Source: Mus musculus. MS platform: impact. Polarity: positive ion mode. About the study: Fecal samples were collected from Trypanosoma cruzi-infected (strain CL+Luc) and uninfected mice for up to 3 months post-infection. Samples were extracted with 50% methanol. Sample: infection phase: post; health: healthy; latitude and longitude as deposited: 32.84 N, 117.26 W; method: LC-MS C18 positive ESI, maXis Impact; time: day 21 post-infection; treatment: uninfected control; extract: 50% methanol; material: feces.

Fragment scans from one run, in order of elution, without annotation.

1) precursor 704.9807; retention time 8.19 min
# LARGE (above 10% of base peak)
117.096 / 701.471 / 175.136 / 233.179 / 103.044 / 637.380 / 347.172 / 389.252 / 405.211 / 701.973 / 331.212 / 463.252 / 447.294 / 695.414 / 696.417 / 157.110 / 157.127 / 115.081 / 700.974 / 186.127 / 255.159 / 678.450 / 579.340 / 99.086 / 423.325 / 703.444 / 678.957 / 131.077 / 215.149 / 464.259 / 118.100 / 679.465 / 313.201
# SMALL (below 10%)
163.099 / 81.036 / 87.052

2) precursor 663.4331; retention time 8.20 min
# LARGE (above 10% of base peak)
663.432
# SMALL (below 10%)
117.095 / 175.138 / 433.242 / 549.327 / 375.201 / 233.178 / 491.281 / 607.362 / 447.294 / 186.129 / 634.428 / 157.109 / 331.211 / 103.044 / 161.083 / 389.251 / 157.126 / 313.200 / 661.451 / 115.080 / 634.926 / 291.220 / 487.331 / 108.091 / 505.336 / 608.360 / 87.051 / 99.086 / 277.165 / 371.242 / 429.284 / 635.428 / 550.332

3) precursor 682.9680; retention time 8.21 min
# LARGE (above 10% of base peak)
117.096 / 175.138 / 679.462 / 651.397 / 233.178 / 419.226 / 103.044 / 361.188 / 115.080 / 593.353 / 477.272 / 535.313 / 389.255 / 157.126 / 186.129 / 313.201 / 679.953 / 447.294 / 656.443 / 157.106 / 131.075 / 147.069 / 656.938 / 108.089 / 536.314 / 99.085 / 205.109 / 331.213 / 652.399 / 87.052 / 478.276 / 680.473 / 362.190 / 681.465

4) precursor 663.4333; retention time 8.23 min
# LARGE (above 10% of base peak)
663.433
# SMALL (below 10%)
117.096 / 175.137 / 103.044 / 375.201 / 634.431 / 389.253 / 491.283 / 433.242 / 607.371 / 186.128 / 549.325 / 313.202 / 115.080 / 233.179 / 157.109 / 634.927 / 447.293 / 661.458 / 87.050 / 638.997 / 255.162 / 108.091 / 505.337 / 317.162 / 179.103 / 99.086 / 638.491 / 434.248 / 331.213 / 550.328 / 506.341 / 376.210 / 291.222 / 660.457

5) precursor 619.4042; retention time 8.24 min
# LARGE (above 10% of base peak)
619.407 / 583.394 / 583.897 / 584.399
# SMALL (below 10%)
117.093 / 131.073 / 617.396 / 616.055 / 505.342 / 389.247 / 81.037 / 583.339 / 447.295 / 563.381 / 596.728 / 403.241 / 175.136 / 617.454 / 616.399 / 87.050 / 519.309 / 313.209 / 475.999 / 584.892 / 337.241 / 133.106 / 461.269 / 539.998

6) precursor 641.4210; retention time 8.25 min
# LARGE (above 10% of base peak)
641.418
# SMALL (below 10%)
117.095 / 581.383 / 612.919 / 612.415 / 447.262 / 175.138 / 389.217 / 117.059 / 233.179 / 389.252 / 581.720 / 613.421 / 313.203 / 563.339 / 157.125 / 186.128 / 605.413 / 505.303 / 99.086 / 331.175 / 563.380 / 390.256 / 255.158 / 291.223 / 621.378 / 331.210 / 81.037 / 157.108 / 59.058 / 371.241 / 448.262

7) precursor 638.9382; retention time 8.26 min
# LARGE (above 10% of base peak)
175.137 / 117.096 / 612.414 / 389.253 / 612.913 / 581.718 / 389.218 / 635.421 / 447.261 / 581.375 / 157.107 / 117.059 / 505.306 / 635.740 / 621.392 / 233.177 / 563.332 / 331.171 / 186.129 / 313.193 / 371.241 / 636.067 / 637.437 / 131.077 / 637.382 / 108.091 / 115.081 / 87.051 / 99.085 / 605.412 / 101.102 / 177.120 / 622.384 / 175.100

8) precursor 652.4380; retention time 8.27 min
# LARGE (above 10% of base peak)
650.415 / 649.411 / 117.096 / 607.375 / 433.242 / 650.070 / 596.055 / 649.931 / 175.139 / 375.205 / 103.043 / 115.079 / 491.284 / 612.897 / 650.743 / 648.914 / 549.326 / 313.199 / 596.398 / 389.256 / 99.085 / 371.239

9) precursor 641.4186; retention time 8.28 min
# LARGE (above 10% of base peak)
641.419
# SMALL (below 10%)
612.415 / 117.096 / 175.136 / 612.918 / 389.216 / 389.250 / 447.260 / 99.086 / 621.387 / 563.351 / 117.060 / 233.177 / 613.416 / 505.302 / 255.162 / 313.201 / 371.237 / 331.176 / 133.091 / 87.051 / 186.128 / 157.109 / 313.168 / 613.929 / 429.281 / 371.206 / 448.262 / 545.367 / 59.058 / 581.379 / 564.333

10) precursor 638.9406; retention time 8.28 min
# LARGE (above 10% of base peak)
117.096 / 175.138 / 612.418 / 389.214 / 447.261 / 389.252 / 563.337 / 157.106 / 612.925 / 233.177 / 117.061 / 635.428 / 87.050 / 635.398 / 621.389 / 313.201 / 175.103 / 186.127 / 636.074 / 331.170 / 505.298 / 115.081 / 613.419 / 371.244 / 99.085 / 635.732 / 429.278 / 581.719 / 390.214 / 233.146 / 133.091 / 313.166 / 636.406 / 637.388 / 255.160 / 331.217

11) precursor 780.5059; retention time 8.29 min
# LARGE (above 10% of base peak)
780.504
# SMALL (below 10%)
117.096 / 175.138 / 186.129 / 157.109 / 233.177 / 389.252 / 725.430 / 99.085 / 493.260 / 377.182 / 157.127 / 180.092 / 609.345 / 551.308 / 778.533 / 667.387 / 331.211 / 505.333 / 435.222 / 313.199 / 103.044 / 319.138 / 751.502 / 115.080 / 87.048 / 215.150 / 447.286 / 133.091 / 563.374 / 177.121 / 101.101 / 291.222 / 610.354 / 209.112 / 726.440

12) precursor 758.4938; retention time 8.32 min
# LARGE (above 10% of base peak)
758.492
# SMALL (below 10%)
117.096 / 175.137 / 739.447 / 186.128 / 233.178 / 389.253 / 681.404 / 623.364 / 157.108 / 447.296 / 157.126 / 391.196 / 449.243 / 313.201 / 565.321 / 331.212 / 103.044 / 115.080 / 99.086 / 108.091 / 507.279 / 740.452 / 563.380 / 87.051 / 158.079 / 333.156 / 371.242 / 133.090 / 505.339 / 624.366 / 729.995 / 566.330 / 682.408 / 429.286 / 147.070

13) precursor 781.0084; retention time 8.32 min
# LARGE (above 10% of base peak)
781.007
# SMALL (below 10%)
117.096 / 175.138 / 233.178 / 725.431 / 99.087 / 667.388 / 157.124 / 505.337 / 609.350 / 157.110 / 389.255 / 313.200 / 435.220 / 331.212 / 493.263 / 447.294 / 115.079 / 186.129 / 377.180 / 180.093 / 215.153 / 103.043 / 551.310 / 563.376 / 751.508 / 448.297 / 668.395 / 133.091 / 371.243 / 235.126 / 137.111 / 778.527 / 319.142 / 429.287 / 87.050

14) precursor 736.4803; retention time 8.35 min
# LARGE (above 10% of base peak)
736.480
# SMALL (below 10%)
117.096 / 175.137 / 389.253 / 157.126 / 186.129 / 103.044 / 463.250 / 233.177 / 521.294 / 695.422 / 313.201 / 405.211 / 157.109 / 447.296 / 579.336 / 637.382 / 99.086 / 347.171 / 115.080 / 215.149 / 696.425 / 505.338 / 563.377 / 108.091 / 331.214 / 429.285 / 291.220 / 163.101 / 371.242 / 165.088 / 707.966 / 464.260 / 638.386 / 87.050

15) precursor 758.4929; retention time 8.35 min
# LARGE (above 10% of base peak)
758.492
# SMALL (below 10%)
117.096 / 175.138 / 623.367 / 103.044 / 233.177 / 565.324 / 158.079 / 186.128 / 681.404 / 157.108 / 157.126 / 739.442 / 447.298 / 389.253 / 115.081 / 331.214 / 505.336 / 391.200 / 87.050 / 449.241 / 99.085 / 81.037 / 313.203 / 371.241 / 507.283 / 133.093 / 235.123 / 729.487 / 740.448 / 333.153 / 448.292 / 108.091 / 215.149 / 131.075 / 187.099

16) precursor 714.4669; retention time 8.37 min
# LARGE (above 10% of base peak)
714.465
# SMALL (below 10%)
117.096 / 175.138 / 419.227 / 535.312 / 709.437 / 186.128 / 233.179 / 447.293 / 593.351 / 313.203 / 103.045 / 651.390 / 99.085 / 157.108 / 389.250 / 477.265 / 331.210 / 710.431 / 371.243 / 361.184 / 505.335 / 685.965 / 652.398 / 205.112 / 685.467 / 115.081 / 390.255 / 172.093 / 255.159 / 81.037 / 147.071 / 215.149 / 108.091 / 118.100 / 244.167

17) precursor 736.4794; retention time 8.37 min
# LARGE (above 10% of base peak)
736.479
# SMALL (below 10%)
117.097 / 175.137 / 157.108 / 695.419 / 389.252 / 233.179 / 186.128 / 157.125 / 637.378 / 463.250 / 103.044 / 579.338 / 99.086 / 521.293 / 447.296 / 405.210 / 313.199 / 707.477 / 347.171 / 563.384 / 131.075 / 505.336 / 165.084 / 696.424 / 331.215 / 215.151 / 81.036 / 291.221 / 707.983 / 115.079 / 289.129 / 390.256 / 638.384 / 177.120

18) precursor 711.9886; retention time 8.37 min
# LARGE (above 10% of base peak)
117.096 / 175.137 / 709.436 / 233.179 / 419.224 / 157.108 / 535.309 / 593.352 / 157.124 / 389.254 / 103.044 / 477.271 / 99.085 / 447.296 / 651.394 / 186.126 / 710.430 / 331.213 / 361.186 / 685.461 / 291.219 / 115.078 / 313.199 / 147.070 / 652.404 / 708.982 / 205.110 / 108.091 / 505.335 / 172.095 / 708.482 / 87.049 / 685.967 / 215.151 / 176.142
# SMALL (below 10%)
137.112

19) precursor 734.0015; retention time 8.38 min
# LARGE (above 10% of base peak)
117.096 / 730.492 / 175.137 / 233.178 / 389.255 / 115.081 / 579.333 / 103.043 / 695.424 / 99.085 / 730.989 / 313.200 / 186.128 / 463.254 / 405.213 / 637.377 / 447.295 / 157.127 / 521.297 / 87.050 / 331.209 / 157.106 / 707.481 / 729.990 / 347.166 / 505.334 / 137.113 / 249.137 / 108.091 / 118.098 / 707.976 / 291.219 / 209.108 / 696.425 / 371.243 / 101.101

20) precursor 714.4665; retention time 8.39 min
# LARGE (above 10% of base peak)
714.466
# SMALL (below 10%)
117.096 / 175.138 / 593.353 / 709.433 / 651.393 / 186.128 / 389.253 / 313.201 / 361.186 / 419.229 / 157.107 / 477.270 / 535.314 / 447.293 / 233.177 / 115.080 / 103.044 / 87.049 / 685.464 / 99.085 / 710.440 / 505.333 / 215.152 / 371.240 / 255.160 / 563.374 / 147.070 / 331.214 / 652.398 / 205.109 / 390.259 / 594.357 / 685.962 / 448.304 / 108.092

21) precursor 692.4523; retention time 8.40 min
# LARGE (above 10% of base peak)
692.452
# SMALL (below 10%)
117.095 / 175.136 / 665.408 / 607.364 / 491.288 / 233.177 / 389.253 / 447.294 / 186.128 / 103.044 / 157.108 / 549.326 / 433.243 / 331.215 / 505.333 / 313.201 / 157.126 / 375.203 / 87.049 / 663.952 / 371.243 / 666.420 / 663.460 / 317.163 / 161.086 / 115.079 / 133.091 / 99.085 / 608.371 / 137.111 / 179.103 / 429.280 / 563.373 / 81.037 / 550.339

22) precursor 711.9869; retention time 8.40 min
# LARGE (above 10% of base peak)
117.095 / 709.451 / 175.137 / 708.476 / 233.178 / 708.793 / 709.129 / 535.313 / 389.253 / 186.128 / 651.396 / 708.981 / 419.227 / 115.079 / 477.280 / 99.085 / 157.127 / 103.043 / 447.291 / 593.349 / 313.199 / 505.338 / 710.443 / 331.216 / 205.109 / 157.109 / 709.798 / 652.396 / 291.219 / 685.456 / 81.039 / 147.070 / 371.239 / 87.049 / 137.112 / 563.366

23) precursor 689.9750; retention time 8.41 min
# LARGE (above 10% of base peak)
117.096 / 175.137 / 549.330 / 433.244 / 375.203 / 607.368 / 233.177 / 665.409 / 447.294 / 157.126 / 491.285 / 115.080 / 103.043 / 157.109 / 630.089 / 186.127 / 389.253 / 663.448 / 313.197 / 161.086 / 666.411 / 563.375 / 99.085 / 663.951 / 630.414 / 505.335 / 179.099 / 608.370 / 331.215 / 630.751 / 317.160 / 291.219 / 215.151 / 686.438 / 686.955 / 635.089

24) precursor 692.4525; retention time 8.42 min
# LARGE (above 10% of base peak)
692.453
# SMALL (below 10%)
117.095 / 175.136 / 433.242 / 607.372 / 549.326 / 491.282 / 389.251 / 313.199 / 375.199 / 186.129 / 663.451 / 665.408 / 115.079 / 447.292 / 233.176 / 157.127 / 103.043 / 99.084 / 505.334 / 108.091 / 161.085 / 663.949 / 157.108 / 331.210 / 666.411 / 255.160 / 689.446 / 133.091 / 179.103 / 371.245 / 634.754 / 621.422 / 608.368

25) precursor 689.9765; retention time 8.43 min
# LARGE (above 10% of base peak)
117.095 / 175.137 / 665.409 / 233.178 / 686.466 / 433.243 / 115.082 / 103.043 / 663.451 / 157.127 / 447.297 / 186.127 / 607.368 / 389.259 / 375.199 / 505.340 / 161.086 / 549.322 / 491.283 / 99.086 / 313.199 / 663.952 / 219.129 / 215.149 / 550.329 / 630.086 / 331.208 / 89.068 / 87.050 / 157.107 / 429.283 / 133.090 / 59.057 / 81.039 / 492.295

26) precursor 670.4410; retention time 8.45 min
# LARGE (above 10% of base peak)
670.441
# SMALL (below 10%)
175.137 / 117.096 / 641.440 / 389.222 / 447.263 / 505.302 / 621.376 / 641.936 / 563.338 / 389.255 / 233.177 / 186.126 / 331.212 / 99.086 / 115.080 / 563.375 / 564.338 / 177.120 / 157.108 / 615.411 / 117.060 / 157.125 / 610.411 / 448.295 / 255.161 / 667.473 / 642.437 / 603.411 / 503.299 / 487.320 / 175.101 / 377.217 / 131.074

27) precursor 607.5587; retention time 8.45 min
# LARGE (above 10% of base peak)
369.354 / 370.359 / 606.049 / 117.096 / 389.254 / 149.137 / 135.122 / 175.139 / 285.260 / 189.168 / 205.199 / 243.215
# SMALL (below 10%)
563.381 / 371.367 / 604.429 / 203.182 / 191.182 / 447.293 / 313.199 / 99.085 / 257.229 / 505.333 / 81.075 / 115.079 / 231.216 / 121.107 / 163.153 / 109.106 / 371.243 / 217.197 / 177.169 / 219.215 / 229.197 / 111.122 / 137.137 / 133.091

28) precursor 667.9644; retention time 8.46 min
# LARGE (above 10% of base peak)
117.095 / 664.765 / 665.108 / 175.137 / 665.434 / 447.257 / 117.061 / 621.387 / 641.949 / 665.762 / 641.439 / 99.085 / 447.290 / 622.386 / 505.330 / 186.127 / 389.254 / 157.108 / 563.340 / 157.129 / 563.383 / 233.177 / 115.077 / 505.297 / 610.079 / 371.243 / 429.291 / 313.199 / 87.049 / 108.090 / 291.222 / 666.437 / 664.448 / 564.354 / 175.101

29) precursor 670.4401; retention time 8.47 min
# LARGE (above 10% of base peak)
670.441
# SMALL (below 10%)
117.095 / 447.261 / 175.137 / 641.435 / 389.252 / 389.217 / 117.061 / 621.384 / 641.939 / 563.337 / 505.303 / 157.127 / 233.176 / 331.174 / 313.200 / 99.085 / 87.048 / 186.128 / 115.080 / 89.065 / 157.110 / 563.380 / 371.242 / 564.344 / 331.211 / 622.385 / 506.304 / 615.744 / 390.217 / 429.286 / 371.209

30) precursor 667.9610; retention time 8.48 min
# LARGE (above 10% of base peak)
664.760 / 665.433 / 665.098 / 665.767 / 117.096 / 175.137 / 641.441 / 117.059 / 157.126 / 563.338 / 641.938 / 447.261 / 505.298 / 233.179 / 186.130 / 505.332 / 331.209 / 621.387 / 389.215 / 664.462 / 115.081 / 389.248 / 87.051 / 664.951 / 622.392 / 175.103 / 313.197 / 642.436 / 99.085 / 429.284 / 610.074 / 619.378 / 448.295
# SMALL (below 10%)
371.238 / 118.099
